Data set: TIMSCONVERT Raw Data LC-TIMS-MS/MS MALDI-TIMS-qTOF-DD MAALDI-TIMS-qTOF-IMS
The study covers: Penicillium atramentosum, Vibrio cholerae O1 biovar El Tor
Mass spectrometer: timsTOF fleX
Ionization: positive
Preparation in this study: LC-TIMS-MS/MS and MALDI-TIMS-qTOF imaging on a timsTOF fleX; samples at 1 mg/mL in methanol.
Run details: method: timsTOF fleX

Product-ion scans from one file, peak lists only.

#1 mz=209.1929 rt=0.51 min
95.050	16
95.085	23
106.075	30
137.039	3
139.113	18
180.154	9
209.189	29
209.192	100
209.194	28

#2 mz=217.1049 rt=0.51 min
111.048	24
116.983	25
120.958	29
132.959	24
155.074	22
155.971	32
155.975	24
156.074	27
156.962	26
217.107	100

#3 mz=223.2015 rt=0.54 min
97.065	35
105.070	19
107.089	23
109.101	24
125.098	100

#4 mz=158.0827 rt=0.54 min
102.047	19
103.054	25
103.055	19
115.057	23
118.068	19
130.065	35
130.067	58
132.066	20
158.084	25
158.086	100

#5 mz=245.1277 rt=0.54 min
103.055	55
125.072	43
130.067	100
153.070	53
154.076	57
154.078	71
181.082	46
181.084	51
230.050	46
231.060	53

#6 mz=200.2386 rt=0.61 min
116.146	20
200.239	100

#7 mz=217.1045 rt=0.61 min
95.977	23
132.961	21
133.018	26
138.938	36
159.971	17
217.105	28
217.107	100

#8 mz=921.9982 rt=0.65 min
765.663	10
820.599	9
832.151	9
862.589	14
921.988	13
921.992	15
921.997	34
922.002	24
922.007	38
922.012	100

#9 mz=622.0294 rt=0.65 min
165.942	8
189.051	9
554.722	7
571.782	9
586.717	8
600.795	7
622.023	13
622.027	77
622.031	100
622.035	18

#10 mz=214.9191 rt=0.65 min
214.252	27
214.255	68
214.257	100
214.259	21
214.262	29
215.262	25

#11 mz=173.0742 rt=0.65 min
117.057	54
128.049	36
130.065	49
130.069	31
146.061	40
146.063	100
173.071	57
173.073	54
173.075	74
173.077	54

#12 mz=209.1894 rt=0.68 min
96.091	30
97.027	5
111.083	56
121.101	19
209.189	24
209.192	100

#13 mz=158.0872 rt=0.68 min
103.052	30
113.035	32
115.055	79
116.061	29
117.059	35
130.067	34
130.069	67
142.066	34
158.086	100
158.088	29

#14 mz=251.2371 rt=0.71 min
95.051	13
97.066	9
97.068	13
251.234	37
251.237	42
251.239	100

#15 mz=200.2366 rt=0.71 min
116.142	9
116.144	3
117.148	5
117.149	9
200.236	23
200.239	100

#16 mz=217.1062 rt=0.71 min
95.085	18
116.958	16
129.001	17
134.946	17
155.977	23
170.963	17
217.102	36
217.105	93
217.107	33
217.109	100

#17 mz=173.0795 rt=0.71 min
101.039	43
111.049	36
117.060	81
128.051	100
146.063	95
155.002	6
155.065	32

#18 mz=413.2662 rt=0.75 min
98.978	19
115.958	19
147.959	3
301.136	20
413.264	50
413.270	100

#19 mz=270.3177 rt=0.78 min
102.129	4
186.226	3
270.317	100
270.319	55

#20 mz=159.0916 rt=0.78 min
103.057	65
115.053	35
115.055	100
115.057	98
130.067	56
130.069	66
143.078	30
159.089	41
159.093	54
159.095	35

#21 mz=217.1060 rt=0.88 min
113.966	16
115.967	18
133.929	16
135.928	22
138.966	17
139.955	24
155.073	25
217.105	100
217.107	58
217.109	44

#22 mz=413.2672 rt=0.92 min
174.993	26
301.147	54
311.192	27
329.326	20
354.088	5
371.201	37
413.267	100

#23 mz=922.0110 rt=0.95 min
101.026	10
173.999	14
742.439	6
764.688	4
780.536	4
837.759	7
844.468	7
845.516	8
922.007	79
922.016	100

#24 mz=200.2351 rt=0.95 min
116.113	17
116.142	89
116.146	76
117.151	100

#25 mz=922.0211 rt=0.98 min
710.467	11
798.661	10
801.495	11
811.620	10
888.644	10
904.661	12
922.012	100
922.016	30
922.021	88
922.026	18

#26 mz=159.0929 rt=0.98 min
103.055	40
106.067	29
115.055	51
115.057	100
130.065	30
130.067	29
130.069	30
159.091	29
159.093	62
159.095	66

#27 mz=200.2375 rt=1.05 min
116.144	15
116.147	10
116.152	7
200.234	25
200.239	64
200.241	100

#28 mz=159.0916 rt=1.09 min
103.057	35
104.049	29
115.055	58
115.057	41
117.060	36
130.067	62
130.069	42
142.068	24
159.093	100
159.095	26

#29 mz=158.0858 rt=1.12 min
103.054	22
103.055	63
115.055	64
115.057	46
115.058	48
116.055	21
130.067	21
143.076	49
158.086	100
158.088	94

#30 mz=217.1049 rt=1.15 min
116.934	21
133.929	15
134.946	51
138.959	28
138.983	27
156.965	39
193.938	25
217.102	37
217.105	55
217.107	100

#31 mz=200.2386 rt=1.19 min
116.146	13
200.239	73
200.241	100

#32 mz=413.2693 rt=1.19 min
115.958	44
115.960	27
133.949	43
301.144	19
352.285	20
371.194	18
413.264	67
413.267	91
413.270	42
413.273	100

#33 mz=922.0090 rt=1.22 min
173.075	10
766.428	8
823.495	9
863.401	8
921.997	34
922.002	76
922.007	45
922.012	100
922.016	28
922.021	60

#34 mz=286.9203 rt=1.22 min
112.995	17
176.004	35
176.898	33
186.830	22
188.923	22
204.892	100
204.982	16
227.101	32
240.023	50
247.056	41

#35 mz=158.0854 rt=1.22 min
103.055	100
114.049	36
115.053	47
115.055	80
115.057	29
115.058	38
130.067	31
132.077	29
158.086	83
158.088	65

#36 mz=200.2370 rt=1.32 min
116.144	24
116.147	6
200.241	100

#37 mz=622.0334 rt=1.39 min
125.994	5
244.930	5
466.760	7
526.687	7
536.777	5
577.764	6
622.027	13
622.031	100
622.035	72
622.039	41

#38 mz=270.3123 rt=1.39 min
97.066	100
141.162	14
186.224	74
231.175	90

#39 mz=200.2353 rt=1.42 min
116.144	8
200.239	100

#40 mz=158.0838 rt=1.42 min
113.038	24
115.055	45
115.057	62
116.064	46
130.065	47
130.067	46
130.069	43
131.069	32
158.084	100
158.086	52

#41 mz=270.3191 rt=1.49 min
100.115	3
186.226	4
270.317	46
270.319	100
270.322	45

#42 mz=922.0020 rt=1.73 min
807.434	16
828.590	7
829.541	3
839.676	8
880.710	12
921.997	39
922.007	100

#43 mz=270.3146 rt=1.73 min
117.077	18
184.211	7
186.224	6
229.238	13
270.314	67
270.317	100

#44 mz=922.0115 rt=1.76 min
783.731	4
826.549	4
838.628	4
847.543	4
862.677	4
907.592	8
922.012	100

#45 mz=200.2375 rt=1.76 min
116.146	3
200.236	15
200.239	100
200.241	43

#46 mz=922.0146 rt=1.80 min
838.651	5
845.580	10
873.633	6
887.612	8
922.002	56
922.007	42
922.012	18
922.016	80
922.021	100
922.026	44

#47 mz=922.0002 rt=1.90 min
788.640	8
802.511	11
827.504	7
863.694	10
869.444	15
876.747	7
921.997	15
922.002	43
922.007	90
922.012	100

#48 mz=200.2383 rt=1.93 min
114.130	2
200.236	17
200.239	84
200.241	100

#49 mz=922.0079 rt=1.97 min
758.573	9
830.866	2
842.646	3
844.569	8
921.997	31
922.012	100

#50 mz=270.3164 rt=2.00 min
186.226	6
270.317	100
270.319	72

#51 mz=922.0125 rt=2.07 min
775.603	3
790.576	6
799.640	6
825.691	9
842.490	12
871.486	3
875.778	6
922.002	78
922.021	100

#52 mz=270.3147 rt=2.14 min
186.224	77
270.317	100

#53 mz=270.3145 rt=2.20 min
186.222	8
186.224	5
270.314	37
270.317	100

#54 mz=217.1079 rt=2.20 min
113.964	18
122.949	22
122.956	16
126.970	18
138.953	16
139.953	16
156.962	17
217.105	18
217.107	100
217.109	15

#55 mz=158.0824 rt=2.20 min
105.044	18
114.049	17
115.055	100
115.057	42
116.050	27
130.067	62
130.071	24
141.057	19
158.084	36
158.086	31

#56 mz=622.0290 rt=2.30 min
125.994	6
144.005	6
506.741	7
543.590	6
570.751	5
585.627	7
622.023	32
622.027	100
622.031	65
622.035	44

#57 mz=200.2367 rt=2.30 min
116.146	9
200.236	37
200.239	100

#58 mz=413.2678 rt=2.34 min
115.958	31
115.964	69
168.025	32
301.144	55
352.294	31
371.191	42
413.264	48
413.267	100
413.270	67
413.273	30

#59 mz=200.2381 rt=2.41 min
116.147	10
200.239	65
200.241	100

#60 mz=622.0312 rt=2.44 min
193.046	5
523.768	6
545.766	11
561.700	6
578.729	6
622.023	50
622.027	25
622.031	74
622.035	100
622.039	44

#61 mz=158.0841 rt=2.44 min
104.051	22
114.047	20
115.053	31
115.055	30
115.057	25
115.058	19
117.059	16
158.084	42
158.086	100
158.088	21

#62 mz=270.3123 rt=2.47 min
186.228	3
270.314	100

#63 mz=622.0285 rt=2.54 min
185.950	7
268.936	7
483.583	6
563.758	7
601.795	6
622.019	18
622.023	29
622.027	63
622.031	100
622.035	37

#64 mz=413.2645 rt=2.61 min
99.960	25
115.962	16
142.945	15
212.056	13
310.164	13
331.219	14
372.157	16
395.221	25
413.264	100
413.267	56

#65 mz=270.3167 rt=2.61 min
186.226	4
254.161	1
270.314	26
270.317	56
270.319	100

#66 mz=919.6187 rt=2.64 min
755.495	93
802.677	100
843.431	29
872.625	24
883.577	78

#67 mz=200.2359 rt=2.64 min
116.146	20
200.239	100

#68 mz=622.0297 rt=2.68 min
125.994	9
138.992	9
219.051	10
544.652	10
556.901	9
574.786	9
622.023	13
622.027	53
622.031	100
622.035	40

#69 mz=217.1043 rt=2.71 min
127.082	29
133.096	21
133.921	22
138.955	36
156.963	42
156.965	37
157.995	31
174.974	26
217.105	23
217.107	100

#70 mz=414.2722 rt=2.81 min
109.984	100
301.150	67
379.405	56
414.273	97

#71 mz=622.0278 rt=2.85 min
98.003	6
120.996	9
164.924	6
230.904	9
466.023	6
490.747	6
524.760	9
622.027	36
622.031	79
622.035	100

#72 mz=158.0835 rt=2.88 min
103.054	34
103.057	81
115.055	75
115.057	100
115.058	44
117.060	37
130.065	59
130.067	35
143.076	41
158.086	98

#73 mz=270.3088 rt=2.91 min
269.250	9
270.314	22
270.317	100
270.319	85
270.322	37
270.324	31

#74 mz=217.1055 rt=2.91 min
116.930	30
133.929	19
135.930	26
140.976	5
156.965	56
217.105	53
217.109	100

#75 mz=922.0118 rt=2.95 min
658.523	12
713.642	19
727.586	12
767.662	17
798.599	19
922.002	53
922.007	100
922.012	41
922.016	71
922.021	60

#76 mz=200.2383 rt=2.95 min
200.234	14
200.236	14
200.239	74
200.241	100
200.243	46

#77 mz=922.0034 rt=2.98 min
748.765	13
768.670	16
824.660	15
834.469	14
836.776	11
853.636	12
921.997	25
922.007	100
922.012	47
922.016	60

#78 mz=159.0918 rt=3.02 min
103.054	38
106.069	19
114.047	16
115.055	100
130.065	47
142.057	23
143.076	60
143.080	16
157.076	17
159.093	69

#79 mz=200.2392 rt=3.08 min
116.144	9
116.146	21
117.151	12
124.992	7
200.239	66
200.241	100
200.243	16

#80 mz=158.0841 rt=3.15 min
113.048	35
115.055	35
115.057	47
130.065	29
130.067	82
130.069	43
130.071	35
158.084	44
158.086	100
158.088	52

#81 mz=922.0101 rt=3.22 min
745.542	11
771.595	7
785.648	10
801.648	13
824.633	11
922.002	25
922.007	100
922.012	15
922.016	70
922.021	77

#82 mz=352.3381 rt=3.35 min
99.063	100
157.140	45
185.169	33
227.218	29
281.267	34
311.312	66
311.318	55
312.325	31
329.332	47
352.341	28

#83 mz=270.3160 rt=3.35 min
186.222	12
270.314	40
270.317	26
270.319	100

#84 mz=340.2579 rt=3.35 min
96.083	30
97.029	12
97.068	35
118.931	30
129.074	30
136.116	26
340.261	100

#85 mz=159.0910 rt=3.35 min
103.057	42
115.057	100
116.059	26
117.060	15
117.071	17
142.066	30
143.063	24
143.074	22
159.089	23
159.093	50

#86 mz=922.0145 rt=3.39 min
658.564	24
788.512	14
817.646	15
883.685	15
922.002	34
922.007	49
922.012	100
922.016	73
922.021	41
922.026	20

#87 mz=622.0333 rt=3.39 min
99.993	8
520.717	11
528.771	7
537.770	7
554.793	7
565.707	9
622.027	56
622.031	45
622.035	100
622.039	52

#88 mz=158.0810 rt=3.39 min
95.051	26
103.057	29
115.053	46
115.055	39
115.057	51
130.067	56
141.058	26
141.060	26
143.076	55
158.084	100

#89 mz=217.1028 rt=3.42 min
108.044	38
113.949	30
122.909	44
133.932	32
135.928	30
167.925	32
173.058	34
174.974	41
217.102	73
217.105	100

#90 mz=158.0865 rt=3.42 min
102.045	14
103.054	26
115.055	41
115.057	18
115.058	21
130.067	63
140.049	15
143.076	15
158.084	40
158.086	100

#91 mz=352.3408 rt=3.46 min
97.102	60
103.089	32
143.149	29
311.315	100
311.318	89
312.317	29
312.322	63
329.321	53
329.329	38
329.332	29

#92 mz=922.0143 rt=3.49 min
792.493	13
792.564	16
842.582	12
851.546	12
860.400	14
922.002	69
922.007	25
922.012	100
922.016	23
922.021	60

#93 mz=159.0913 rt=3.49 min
103.057	36
115.053	57
115.055	39
115.057	100
115.058	65
130.069	49
132.083	33
159.091	41
159.093	94
159.095	62

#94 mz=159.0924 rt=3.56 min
115.055	69
115.057	50
115.058	63
130.065	73
130.067	33
140.054	23
143.076	40
159.091	23
159.093	100
159.095	25

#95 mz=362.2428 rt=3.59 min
119.087	8
152.061	37
157.969	12
276.854	15
302.742	20
304.739	4
320.256	19
362.240	22
362.243	100
362.246	48

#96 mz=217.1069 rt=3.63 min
133.929	32
138.951	6
156.971	20
181.991	45
217.105	24
217.107	83
217.109	100

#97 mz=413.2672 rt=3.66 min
113.978	22
115.960	24
128.952	25
133.974	22
301.136	24
301.144	21
330.164	50
371.185	18
413.264	97
413.270	100

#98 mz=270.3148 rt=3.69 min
270.111	4
270.314	50
270.317	61
270.319	100
270.322	65

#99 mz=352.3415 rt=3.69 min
99.062	38
127.094	29
127.096	54
144.131	29
155.183	31
171.165	26
213.204	23
311.312	82
311.315	100
329.332	26

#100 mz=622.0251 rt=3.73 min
125.994	11
289.944	8
411.762	9
463.764	13
528.615	8
546.723	10
558.738	9
622.023	29
622.027	100
622.031	85
